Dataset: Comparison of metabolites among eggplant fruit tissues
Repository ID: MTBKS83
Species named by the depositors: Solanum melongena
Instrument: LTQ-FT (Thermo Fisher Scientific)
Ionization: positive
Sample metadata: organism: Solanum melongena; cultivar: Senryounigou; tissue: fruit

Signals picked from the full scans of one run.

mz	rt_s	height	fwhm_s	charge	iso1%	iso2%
496.293	1689	8.5e2	18	-	-	-
665.288	1691	1.4e3	20	-	-	-
610.299	1691	1.4e3	34	-	-	-
1147.760	1691	1.2e3	73	-	-	-
496.373	1691	1.1e3	27	-	-	-
551.352	1695	2.8e3	47	-	-	-
524.342	1695	1.2e3	51	-	-	-
189.015	1695	7.8e2	16	-	-	-
188.017	1698	1.2e3	116	-	-	-
1102.538	1698	1.0e3	41	-	-	-
377.022	1698	7.5e2	44	-	-	-
1124.708	1700	2.0e3	54	-	-	-
526.378	1700	1.1e3	36	-	-	-
1119.600	1700	1.0e3	34	-	-	-
1102.838	1700	7.0e2	20	-	-	-
637.322	1702	1.6e3	20	-	-	-
380.022	1702	1.2e3	64	-	-	-
262.191	1702	9.3e2	54	-	-	-
524.324	1702	8.2e2	27	-	-	-
1120.823	1702	4.7e2	21	-	-	-
1140.618	1704	1.6e3	39	-	-	-
609.242	1704	1.4e3	306	-	-	-
1118.850	1704	1.3e3	30	-	-	-
308.000	1704	8.0e2	21	-	-	-
248.672	1704	6.7e2	16	-	-	-
377.041	1707	2.3e3	51	-	-	-
262.183	1707	2.2e3	130	-	-	-
810.395	1707	1.7e3	55	-	-	-
610.210	1707	5.6e2	13	-	-	-
1133.744	1709	2.6e3	301	-	-	-
378.016	1709	2.5e3	44	-	-	-
496.329	1709	1.4e3	28	-	-	-
379.044	1709	1.2e3	30	-	-	-
524.401	1711	1.9e3	73	-	-	-
262.181	1711	1.4e3	116	-	-	-
376.058	1711	6.9e2	33	-	-	-
796.476	1716	2.3e3	21	-	-	-
1102.580	1716	1.1e3	101	-	-	-
1118.597	1716	9.5e2	238	-	-	-
714.574	1716	9.2e2	16	-	-	-
